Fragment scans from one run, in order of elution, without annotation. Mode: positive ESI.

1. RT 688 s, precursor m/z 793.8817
mz,intensity
117.0960,4
424.2755,5
453.2972,5
467.3154,4
482.3186,4
496.3296,4
511.3413,6
525.3547,4
540.3596,4
744.8478,9
745.1838,13
745.5159,9
745.8479,4
793.8820,100

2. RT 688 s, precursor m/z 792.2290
mz,intensity
117.0951,21
175.1349,31
419.2633,21
424.2726,27
438.2951,22
482.3166,28
482.8153,26
511.3354,26
525.3521,21
540.3622,30
744.8491,79
745.1812,100
745.5182,57
745.8489,21

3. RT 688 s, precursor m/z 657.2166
mz,intensity
117.0949,96
371.2431,62
380.2492,60
409.2708,99
431.2785,59
438.2860,96
447.2920,85
454.2914,59
467.3092,87
489.3252,62
496.3298,100
512.3302,86
525.3555,65
654.4191,64

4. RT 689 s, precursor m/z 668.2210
mz,intensity
117.0945,19
226.9548,46
409.2697,25
467.3063,21
496.3354,31
525.3511,20
583.3940,19
621.4071,26
648.4389,33
648.6890,19
665.9595,75
666.2083,100
666.4581,57
666.7063,47

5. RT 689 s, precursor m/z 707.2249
mz,intensity
117.0953,11
157.1261,11
226.9539,11
519.3369,13
577.3730,9
670.4592,10
670.7120,10
692.9644,9
703.7188,19
703.9731,13
704.2238,13
704.4740,9
705.4728,21
707.2273,100

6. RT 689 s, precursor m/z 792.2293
mz,intensity
117.0957,47
175.1365,43
395.2567,35
424.2758,42
438.2908,33
482.3151,33
496.3311,51
511.3357,44
525.3538,35
569.3835,35
744.8461,90
745.1870,100
745.5176,70
745.8532,32

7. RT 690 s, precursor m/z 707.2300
mz,intensity
175.1348,5
226.9531,9
439.2776,5
468.3018,5
621.4030,6
670.9554,6
691.7271,5
693.4659,5
703.7283,12
703.9788,8
704.4698,7
704.9793,6
705.4695,7
707.2270,100

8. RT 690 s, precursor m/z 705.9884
mz,intensity
117.0956,32
158.9671,25
175.1360,33
226.9538,100
685.4629,31
702.4802,46
702.7371,74
702.9811,63
703.2296,52
703.4751,34
703.7180,39
703.9743,40
704.2253,36
704.4706,28

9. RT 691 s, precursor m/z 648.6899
mz,intensity
117.0945,4
431.2830,5
461.2883,3
467.3119,4
496.3301,4
497.3311,3
519.3368,3
525.3550,4
525.8568,4
554.3807,4
577.3782,5
646.4301,4
646.9313,4
648.6896,100

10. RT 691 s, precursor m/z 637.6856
mz,intensity
90.9807,7
117.0949,5
133.0918,4
158.9674,18
226.9553,36
380.2476,4
438.2892,5
467.3042,6
496.3344,6
525.3524,4
525.8553,4
554.3698,6
634.1818,3
637.6842,100

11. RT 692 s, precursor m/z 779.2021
mz,intensity
99.0850,4
117.0961,5
175.1357,5
409.2679,5
431.2850,4
438.2905,5
460.3015,4
467.3130,4
489.3258,6
496.3311,5
496.8333,4
525.3503,5
737.5018,4
779.2053,100

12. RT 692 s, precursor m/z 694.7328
mz,intensity
117.0944,20
175.1382,23
226.9538,36
467.3115,19
613.4031,21
659.9411,19
691.4744,57
691.7255,100
691.9792,74
692.2262,74
692.4664,75
692.7178,96
692.9650,81
693.2163,33

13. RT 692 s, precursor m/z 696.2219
mz,intensity
99.0854,6
117.0958,7
226.9532,13
475.3076,10
526.3493,8
555.3647,6
681.4594,8
681.7156,8
692.4668,7
692.7150,16
692.9697,18
693.2167,8
693.4697,7
696.2194,100

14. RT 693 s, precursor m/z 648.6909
mz,intensity
226.9552,3
380.2503,3
409.2699,7
438.2866,5
447.2976,4
468.2991,3
496.3338,4
525.3488,3
548.3581,4
554.3727,5
554.8758,3
583.4000,4
646.4371,4
648.6891,100

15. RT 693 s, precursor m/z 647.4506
mz,intensity
117.0960,78
429.2909,60
433.2826,68
447.2964,76
460.3055,62
489.3209,58
496.3335,59
519.3412,59
525.3541,100
525.8527,66
547.3644,61
548.3607,77
554.3734,65
577.3837,58

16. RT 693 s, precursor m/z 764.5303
mz,intensity
117.0946,7
389.2528,6
438.2898,9
467.3124,11
496.3348,11
525.3541,6
554.3752,6
679.4664,6
737.5089,6
744.8501,22
745.1841,37
745.5178,20
745.8499,8
764.5310,100

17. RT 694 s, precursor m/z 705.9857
mz,intensity
99.0849,14
117.0955,18
226.9533,100
233.1790,15
417.2644,14
468.3076,13
685.4701,16
702.4886,15
702.7281,30
702.9791,42
703.2300,21
703.7292,20
704.2225,14
704.4726,26

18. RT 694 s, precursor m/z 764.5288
mz,intensity
117.0957,6
389.2525,6
409.2693,9
438.2919,9
447.2950,7
467.3099,9
496.3310,8
496.8304,6
505.3376,7
525.3557,6
744.8494,18
745.1838,21
745.5176,12
764.5303,100

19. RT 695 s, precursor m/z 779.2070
mz,intensity
373.2400,4
402.2614,4
409.2709,4
431.2817,5
438.2898,6
447.2956,4
460.3051,5
467.3092,4
489.3238,4
496.3303,4
518.3440,5
679.4656,4
723.4861,4
779.2074,100

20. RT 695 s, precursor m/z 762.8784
mz,intensity
117.0948,41
380.2502,41
438.2926,54
467.3135,56
496.3298,53
505.3372,41
621.4168,39
679.4647,42
737.5007,48
744.8483,100
745.1843,71
759.5221,64
759.8606,70
760.1979,64

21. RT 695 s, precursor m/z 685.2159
mz,intensity
117.0962,9
226.9550,7
468.3010,5
475.2994,7
504.3291,9
526.3461,8
562.3760,7
584.3811,6
666.4526,5
681.7143,14
681.9590,18
682.2122,12
682.4600,11
685.2143,100

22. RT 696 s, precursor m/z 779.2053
mz,intensity
117.0959,6
402.2603,4
409.2686,6
431.2834,5
438.2914,5
460.3027,5
467.3101,4
467.8124,4
489.3209,5
496.3328,5
547.3665,4
554.3741,5
576.3871,4
779.2051,100

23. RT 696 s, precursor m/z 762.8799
mz,intensity
380.2493,69
409.2693,77
438.2925,100
447.2972,71
467.3103,87
496.3303,80
505.3379,79
525.3541,89
621.4175,75
679.4655,60
737.5030,69
744.8484,60
745.1804,66
759.8572,63

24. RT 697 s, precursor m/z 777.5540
mz,intensity
117.0957,87
175.1362,82
375.2373,76
380.2472,73
409.2704,86
431.2796,70
438.2921,100
447.2969,75
489.3261,75
496.3339,77
518.3445,70
525.3504,84
679.4625,74
737.5057,84

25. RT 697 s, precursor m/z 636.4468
mz,intensity
158.9655,30
226.9546,100
380.2466,11
438.2926,14
439.2834,14
467.3094,21
467.8200,12
496.3359,25
525.3536,27
526.3506,14
540.3518,12
613.9194,12
621.4212,11
634.4201,14

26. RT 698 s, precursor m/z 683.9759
mz,intensity
158.9689,13
226.9572,14
417.2674,12
461.2941,14
475.3113,14
680.4708,66
680.7178,91
680.9702,100
681.2217,59
681.4646,45
681.7161,38
681.9601,34
682.2167,16
682.4614,15

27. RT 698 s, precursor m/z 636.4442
mz,intensity
90.9810,24
117.0952,9
158.9688,46
226.9543,100
438.2891,16
467.3099,10
467.8140,11
468.2986,9
496.3307,16
525.8611,9
554.3734,12
555.3686,11
583.3973,11
623.3927,10

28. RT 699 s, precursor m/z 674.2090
mz,intensity
87.0493,6
438.2898,12
447.3001,6
467.3089,9
482.3139,8
497.3268,6
554.3713,7
598.9067,7
670.4490,11
670.7010,27
670.9563,42
671.2064,18
671.4579,20
674.2084,100

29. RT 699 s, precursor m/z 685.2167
mz,intensity
133.0906,4
175.1367,4
388.2439,4
431.2790,4
446.2839,4
447.2905,5
460.2990,4
461.2994,4
504.8323,4
533.3551,4
562.3668,6
681.7216,7
681.9649,4
685.2147,100

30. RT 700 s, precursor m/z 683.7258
mz,intensity
175.1353,12
446.2846,11
453.2990,13
460.3044,11
475.3029,13
679.4501,12
680.4698,63
680.7217,100
680.9706,98
681.2238,55
681.4661,51
681.7131,34
681.9634,24
682.2068,11

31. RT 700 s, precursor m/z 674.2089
mz,intensity
133.0867,6
380.2491,6
424.2737,7
468.2956,5
475.3091,5
496.3337,9
583.3975,6
659.9421,6
670.4578,8
670.7047,24
670.9490,28
671.2062,14
671.4554,13
674.2070,100

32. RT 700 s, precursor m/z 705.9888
mz,intensity
87.0495,18
158.9663,25
226.9551,100
467.3127,17
554.3800,15
674.2113,15
685.2133,17
685.4579,37
685.7122,23
702.4843,16
702.7313,19
702.9900,31
703.2416,21
704.4767,24

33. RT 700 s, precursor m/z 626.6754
mz,intensity
90.9821,5
158.9677,12
216.9273,9
226.9567,19
467.3181,8
468.3112,6
487.3304,6
518.3360,6
554.3815,8
562.8714,5
591.3851,5
612.4168,5
624.9139,6
626.6757,100

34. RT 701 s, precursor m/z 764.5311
mz,intensity
380.2480,6
409.2687,7
438.2896,8
447.2933,6
467.3110,10
496.3325,9
496.8336,5
525.3535,7
554.3737,6
563.3792,5
621.4190,5
679.4617,6
737.5037,6
764.5308,100

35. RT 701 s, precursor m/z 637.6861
mz,intensity
158.9682,7
226.9555,18
352.2206,3
362.9329,3
409.2693,3
438.2896,2
438.7888,3
467.3122,4
468.3039,3
525.3485,3
525.8555,3
555.3635,5
612.4156,3
637.6832,100

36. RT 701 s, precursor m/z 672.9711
mz,intensity
117.0955,22
381.2403,22
453.2979,29
496.3351,21
533.3535,22
554.3704,21
555.3731,20
669.4344,72
669.9344,81
670.4500,86
670.7027,100
670.9541,65
671.1984,32
671.4590,32

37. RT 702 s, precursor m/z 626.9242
mz,intensity
158.9695,15
216.9255,9
218.9229,8
226.9549,17
380.2520,7
388.2451,9
438.2951,7
496.8392,6
504.3273,8
505.3347,8
511.3350,6
547.3701,6
625.4035,13
626.9243,100

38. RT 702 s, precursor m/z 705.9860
mz,intensity
117.0959,12
158.9666,17
226.9553,100
467.3107,15
496.3297,17
554.3752,12
685.2115,22
685.4608,64
685.7170,34
702.4799,14
702.7365,19
702.9926,21
703.2296,18
704.4727,22

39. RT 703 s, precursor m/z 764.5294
mz,intensity
380.2495,5
389.2544,5
409.2708,7
438.2909,7
438.7930,5
447.2956,5
467.3118,9
496.3337,7
505.3372,5
525.3528,6
554.3746,5
679.4614,5
737.5031,5
764.5311,100

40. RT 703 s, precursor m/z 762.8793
mz,intensity
117.0956,64
380.2474,54
389.2546,58
409.2706,85
438.2919,85
447.2938,65
467.3106,100
467.8137,49
496.3302,74
525.3531,76
554.3763,52
621.4211,56
679.4629,67
737.5031,67

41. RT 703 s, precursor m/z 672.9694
mz,intensity
380.2487,31
468.3073,27
497.3286,28
511.3393,28
540.3587,28
555.3720,29
569.3777,27
669.4331,56
669.9392,100
670.4489,80
670.7015,63
670.9631,39
671.2063,29
671.4545,49

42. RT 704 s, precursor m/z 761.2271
mz,intensity
117.0957,49
380.2487,60
409.2692,75
438.2903,100
447.2957,52
467.3108,83
496.3326,96
505.3358,53
525.3535,70
554.3745,53
563.3774,48
583.3961,52
679.4625,51
737.5049,68

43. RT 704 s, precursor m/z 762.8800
mz,intensity
117.0951,60
380.2489,64
409.2683,83
438.2909,100
447.2939,78
467.3107,100
496.3326,87
505.3373,82
525.3541,74
554.3735,59
563.3784,57
621.4202,58
679.4634,66
737.5040,77

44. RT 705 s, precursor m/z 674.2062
mz,intensity
380.2474,4
402.2655,4
419.2682,4
445.2898,3
447.2945,3
453.3000,6
467.3122,4
482.3138,4
511.8378,4
525.3503,4
540.3561,3
554.3682,3
670.9446,4
674.2077,100

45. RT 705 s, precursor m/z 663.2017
mz,intensity
158.9683,8
226.9527,25
388.2466,7
395.2577,6
417.2656,10
424.2787,10
482.3142,5
648.9330,7
659.6955,18
659.9460,21
660.1946,16
660.4505,7
661.4596,8
663.1998,100

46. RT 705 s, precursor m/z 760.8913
mz,intensity
117.0950,49
380.2482,50
389.2537,46
409.2696,79
438.2907,100
438.7919,49
447.2943,65
467.3109,93
496.3330,94
525.3533,76
554.3741,55
563.3794,49
621.4186,50
737.5034,72

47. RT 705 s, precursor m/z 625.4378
mz,intensity
90.9810,79
158.9691,100
216.9265,80
226.9545,95
371.2453,56
380.2516,64
389.2480,63
431.2826,51
438.2873,52
446.2909,66
463.2875,56
496.3322,73
623.3712,55

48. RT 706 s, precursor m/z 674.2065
mz,intensity
117.0956,4
133.0903,3
380.2475,5
409.2662,3
424.2742,5
438.2928,4
447.2986,4
467.3128,4
468.3014,4
482.3181,4
525.3510,5
554.3859,4
670.9579,4
674.2079,100

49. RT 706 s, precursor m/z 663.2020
mz,intensity
158.9649,8
226.9561,15
409.2736,5
460.3015,5
475.3015,4
533.3581,5
540.3538,4
569.3821,5
598.9052,4
659.4479,4
659.6989,10
659.9470,10
660.1956,9
663.2010,100

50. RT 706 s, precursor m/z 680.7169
mz,intensity
389.2505,17
409.2683,21
438.2901,24
467.3105,18
496.3370,20
525.3554,15
554.3735,16
583.3952,18
612.9175,15
663.1973,16
663.4527,19
677.4096,31
678.4229,18
680.7176,100

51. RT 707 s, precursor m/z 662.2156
mz,intensity
158.9675,65
226.9559,64
409.2740,37
417.2683,32
424.2780,44
438.2933,47
482.3227,46
533.3520,33
612.4150,32
612.9192,29
659.4454,76
659.6931,94
659.9484,100
660.1978,45

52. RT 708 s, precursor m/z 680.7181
mz,intensity
117.0945,12
380.2495,14
389.2511,12
409.2692,12
438.2902,18
447.2894,12
467.3092,18
525.3488,16
554.3754,15
583.3955,15
663.1992,14
677.4082,22
678.4127,12
680.7204,100

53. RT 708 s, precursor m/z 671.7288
mz,intensity
409.2715,30
431.2836,26
446.2876,25
467.3096,30
489.3260,28
496.3330,43
518.3439,23
525.3603,25
541.3477,29
547.3608,25
554.3758,37
591.3942,23
669.4338,100
669.9350,78

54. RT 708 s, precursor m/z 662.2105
mz,intensity
226.9521,100
409.2719,57
438.2890,80
447.2982,55
453.3014,95
453.7971,61
489.3221,52
496.3259,51
562.3690,57
569.3809,61
659.4428,75
659.6960,87
659.9465,55
660.2161,72

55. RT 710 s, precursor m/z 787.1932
mz,intensity
226.9545,4
743.7394,3
764.1964,87
764.5314,100
764.8635,63
765.2006,26
765.5377,15
765.8687,7
783.5444,18
783.8749,31
784.2104,27
784.5513,14
784.8853,6
785.5184,6

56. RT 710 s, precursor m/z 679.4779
mz,intensity
99.0855,22
389.2526,21
409.2727,23
438.2946,24
447.2978,29
467.3086,29
496.3362,30
525.3536,33
525.8534,22
662.9543,32
663.2039,36
663.4426,36
663.7020,32
677.4123,100

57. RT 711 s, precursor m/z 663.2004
mz,intensity
117.0950,3
158.9691,3
226.9545,6
380.2495,5
403.2582,3
438.2916,3
467.3081,4
489.3205,3
490.3140,3
496.3334,5
504.3284,2
511.3388,3
518.3416,3
663.2004,100

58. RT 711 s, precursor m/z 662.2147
mz,intensity
158.9702,83
226.9547,100
380.2454,73
431.2818,78
432.2771,65
438.2899,64
467.3138,68
482.3147,62
489.3245,86
496.3224,64
505.3381,65
525.3553,85
540.3524,93
621.4141,64

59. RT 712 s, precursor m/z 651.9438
mz,intensity
158.9691,6
226.9569,8
438.2873,7
496.3372,6
569.3845,6
583.3866,7
648.4410,28
648.6912,22
648.9365,15
649.1146,10
649.1916,13
649.4279,19
650.4116,13
651.9415,100

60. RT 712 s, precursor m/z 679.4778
mz,intensity
438.2908,19
467.3154,29
496.3300,43
525.3486,26
525.8536,21
554.3753,37
583.3945,34
612.4169,29
621.4141,21
662.9495,43
663.2028,100
663.4528,55
663.7076,24
677.4152,99

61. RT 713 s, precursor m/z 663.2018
mz,intensity
158.9701,4
226.9551,7
380.7477,3
409.2750,4
460.3066,3
467.3085,3
489.3244,3
496.3304,6
496.8321,4
518.3497,3
548.8610,3
554.3723,3
583.3947,3
663.2007,100

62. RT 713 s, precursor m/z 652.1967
mz,intensity
158.9693,6
226.9543,7
380.2519,5
409.2698,6
438.2953,5
467.3123,7
525.3579,5
533.3412,5
554.3746,5
583.8943,4
648.4340,4
648.6923,5
649.4183,7
652.1930,100

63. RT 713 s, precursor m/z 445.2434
mz,intensity
90.9781,6
107.9727,6
158.9684,8
175.0373,9
176.0698,13
378.0774,6
399.2346,18
400.2443,5
443.2978,14
443.3409,27
445.2434,100

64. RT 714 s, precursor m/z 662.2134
mz,intensity
226.9561,100
403.2497,58
431.2760,48
438.2964,62
438.7923,56
447.2939,55
489.3235,64
490.3113,53
525.3546,69
525.8553,53
547.3661,55
554.3766,54
577.3785,69
583.3931,51

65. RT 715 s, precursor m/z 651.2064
mz,intensity
226.9552,22
395.2468,27
409.2727,27
419.2628,21
431.2849,23
540.3646,38
547.3755,23
554.3813,22
583.3972,28
648.1107,24
648.4390,100
648.6924,30
648.9441,40
649.4321,60

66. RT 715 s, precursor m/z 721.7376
mz,intensity
99.0845,7
117.0948,7
158.9657,5
226.9546,9
389.2469,6
403.2483,5
467.3097,6
489.3100,5
540.3639,5
685.2178,6
685.4664,5
697.4482,5
718.2321,7
721.7375,100

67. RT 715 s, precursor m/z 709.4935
mz,intensity
117.0970,29
562.3717,39
613.4049,24
673.9564,27
674.4584,35
696.4710,26
706.1447,43
706.4769,81
706.8241,60
706.9734,67
707.2296,76
707.4779,100
707.7346,47
709.5013,39

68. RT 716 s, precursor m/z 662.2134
mz,intensity
158.9673,63
226.9559,90
409.2667,68
431.2796,70
433.2796,66
438.2897,62
490.3174,58
496.8326,69
525.3577,100
554.3712,72
555.3655,53
577.3804,76
605.4068,53
606.3981,53

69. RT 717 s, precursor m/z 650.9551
mz,intensity
409.2717,51
438.2930,31
447.2963,30
475.3086,28
497.3330,41
547.3649,29
554.3763,36
555.3733,33
647.4403,54
648.0998,29
648.4410,100
648.6764,40
648.7794,38
649.4444,34

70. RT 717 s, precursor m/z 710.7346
mz,intensity
117.0962,7
351.2305,5
439.2833,6
475.3054,5
482.3211,6
526.3455,5
583.8970,7
584.8887,5
673.9549,7
691.9832,6
696.4643,7
707.2291,11
707.4788,13
710.7329,100

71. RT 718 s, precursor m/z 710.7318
mz,intensity
99.0836,7
117.0950,6
402.2642,6
475.3111,9
475.8138,8
490.3142,7
496.3296,6
496.8349,5
525.3589,8
555.3658,6
649.4377,6
696.2191,6
707.4696,11
710.7320,100

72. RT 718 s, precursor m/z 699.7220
mz,intensity
158.9688,13
226.9532,32
439.2826,7
504.3273,7
662.9489,6
663.4528,8
680.7166,13
680.9648,13
685.4656,10
695.9802,6
696.2201,18
696.4651,19
696.7210,15
699.7278,100

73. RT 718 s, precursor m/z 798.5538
mz,intensity
117.0950,4
175.1370,4
226.9529,8
351.2278,5
409.2687,5
438.2914,5
460.2986,3
467.3148,4
489.3233,6
496.3330,6
518.3461,3
518.8422,3
621.4218,3
798.5539,100

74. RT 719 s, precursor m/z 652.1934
mz,intensity
409.2699,3
410.2647,3
438.2891,3
467.3150,4
496.3335,4
497.3246,2
525.3518,4
526.3480,3
555.3643,5
583.3940,3
584.3882,4
613.4108,3
649.4251,3
652.1937,100

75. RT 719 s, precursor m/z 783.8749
mz,intensity
380.2492,7
409.2676,6
438.2899,8
467.3122,8
496.3320,11
496.8293,5
525.3522,6
525.8530,6
554.3716,5
737.5056,5
764.1949,7
764.5325,9
764.8622,5
783.8772,100

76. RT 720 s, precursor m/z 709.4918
mz,intensity
117.0948,36
175.1361,57
410.2554,34
438.2825,35
468.3060,33
475.3009,32
569.3801,34
671.4615,32
674.2225,32
696.4665,34
706.1442,58
706.4803,100
706.8357,38
707.4650,50

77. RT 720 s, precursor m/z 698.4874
mz,intensity
158.9684,47
226.9539,100
504.3324,35
583.4003,30
663.2242,34
680.4846,50
680.7166,47
680.9621,30
695.2317,38
695.4683,47
695.9697,76
696.2203,92
696.4722,86
696.7175,59

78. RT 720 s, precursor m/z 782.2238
mz,intensity
117.0959,61
380.2521,58
409.2708,53
438.2896,78
447.2936,65
467.3103,79
496.3331,100
496.8364,63
505.3415,51
525.3579,54
764.1906,53
764.5331,63
779.2008,52
780.2713,51

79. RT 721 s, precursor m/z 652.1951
mz,intensity
117.0944,3
380.2483,4
409.2740,3
438.2905,4
439.2813,4
447.2939,3
467.3049,4
496.3298,3
525.3542,5
526.3445,4
555.3636,3
612.9164,3
649.4278,4
652.1929,100

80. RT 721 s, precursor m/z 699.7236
mz,intensity
115.0785,5
158.9677,9
226.9557,26
438.2865,5
505.3400,5
518.3438,5
583.3937,5
680.4673,8
680.7106,7
680.9755,9
685.4705,8
696.2104,6
696.4734,10
699.7243,100

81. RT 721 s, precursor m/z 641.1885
mz,intensity
388.2546,3
389.2534,4
409.2685,3
417.2621,4
438.2920,5
467.3146,6
475.3091,5
489.3259,4
504.3309,7
533.3511,4
617.4152,3
637.6871,7
637.9406,3
641.1847,100

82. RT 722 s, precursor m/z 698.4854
mz,intensity
117.0970,30
175.1356,28
226.9557,100
475.3147,25
663.1977,32
663.4548,28
664.4527,24
680.4647,46
680.7225,39
684.9600,30
695.4712,29
695.9678,43
696.2214,44
696.4711,38

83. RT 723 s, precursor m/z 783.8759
mz,intensity
117.0944,6
380.2484,5
409.2694,8
438.2895,10
447.2982,5
467.3140,11
496.3339,8
496.8340,7
525.3538,7
554.3755,5
554.8792,6
621.4172,5
737.5048,7
783.8790,100

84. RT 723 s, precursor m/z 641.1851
mz,intensity
117.0956,4
409.7764,4
431.2793,3
438.7901,3
446.2888,3
460.3069,3
467.3138,3
475.3115,3
489.3250,4
496.3290,4
504.3325,4
525.3519,4
554.3749,5
641.1862,100

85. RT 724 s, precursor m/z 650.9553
mz,intensity
117.0940,49
409.2697,72
467.3116,100
467.8109,43
496.3311,74
497.3338,58
525.3482,49
525.8498,47
526.3404,50
554.3726,47
584.3895,55
648.1004,59
648.4346,89
649.4152,52

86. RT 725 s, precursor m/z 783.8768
mz,intensity
117.0952,5
380.2473,6
389.2529,5
409.2690,8
438.2889,10
447.2953,8
467.3119,11
467.8143,5
496.3333,10
525.3542,9
554.3770,5
679.4659,6
737.5010,6
783.8777,100

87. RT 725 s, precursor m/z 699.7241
mz,intensity
158.9698,5
226.9549,17
388.2442,6
410.2708,5
446.2903,6
467.3092,5
489.3200,4
497.3242,4
511.3350,5
562.3763,6
680.4719,5
680.7174,10
680.9743,5
699.7262,100

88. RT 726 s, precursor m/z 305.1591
mz,intensity
91.0593,7
212.2414,7
303.1454,13
305.1604,100

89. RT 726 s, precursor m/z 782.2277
mz,intensity
117.0960,60
389.2549,49
409.2713,92
438.2918,79
438.7912,61
447.2962,61
467.3128,100
496.3306,76
505.3384,61
525.3538,84
554.3752,58
583.3970,47
679.4625,50
737.5034,71

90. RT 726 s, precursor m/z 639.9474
mz,intensity
117.0944,42
133.0901,40
402.2623,56
438.2867,59
446.7826,47
447.2901,47
453.3008,44
467.3138,84
496.3293,73
525.3474,55
547.3655,53
554.3762,57
583.3922,47
637.4216,100

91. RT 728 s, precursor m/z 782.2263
mz,intensity
117.0947,66
380.2490,50
409.2707,84
438.2897,93
447.2954,67
467.3096,100
496.3333,85
496.8348,52
525.3547,68
554.3740,64
583.3937,51
621.4182,57
679.4630,52
737.5048,70

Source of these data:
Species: Mus musculus
Acquired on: impact
Preparation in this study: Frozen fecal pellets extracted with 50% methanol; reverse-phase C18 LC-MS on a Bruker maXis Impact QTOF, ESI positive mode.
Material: feces
Health: Chagas disease (infected)
Time: day 49 post-infection
Latitude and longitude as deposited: 32.84 N, 117.26 W
Extract: 50% methanol
Infection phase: post
Method: LC-MS C18 positive ESI, maXis Impact
Treatment: Trypanosoma cruzi infection (CL+Luc)
MassIVE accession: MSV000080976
